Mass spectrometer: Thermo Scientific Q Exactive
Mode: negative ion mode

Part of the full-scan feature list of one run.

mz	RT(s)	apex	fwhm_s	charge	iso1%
655.063	863	2.5e5	6	-	-
203.032	863	1.4e5	20	-	-
280.978	864	9.6e5	52	-	-
484.919	864	9.4e5	12	-	-
320.913	864	7.1e5	14	-	-
566.921	864	6.7e5	14	-	-
752.910	864	6.4e5	14	-	-
652.960	864	4.6e5	21	-	-
479.479	864	4.5e5	7	-	-
812.930	864	4.4e5	15	-	-
520.480	864	3.4e5	9	-	-
643.484	864	3.3e5	5	-	-
588.945	864	3.1e5	6	-	-
774.893	864	3.0e5	14	-	-
529.986	864	2.4e5	13	-	-
599.936	864	2.4e5	9	-	-
364.737	864	1.3e5	12	-	-
220.899	864	1.2e5	12	-	-
713.958	866	8.7e5	10	-	-
621.960	866	7.6e5	10	-	-
730.928	866	6.8e5	12	-	-
648.924	866	5.6e5	14	-	-
591.949	866	5.3e5	13	-	-
856.977	866	5.3e5	20	-	-
715.957	866	5.1e5	16	-	-
977.019	866	5.0e5	7	-	-
734.961	866	4.1e5	10	-	-
358.952	866	3.6e5	14	-	-
550.614	866	3.1e5	12	-	-
347.020	866	3.1e5	32	-	-
200.972	866	2.7e5	16	-	-
834.912	866	1.4e5	7	-	-
591.452	866	1.3e5	8	-	-
238.910	866	1.3e5	10	-	-
787.945	866	1.2e5	13	-	-
722.941	866	1.2e5	13	-	-
521.968	867	6.1e5	13	-	-
708.945	867	5.7e5	18	-	-
562.970	867	5.6e5	24	2	39
570.986	867	4.7e5	10	-	-
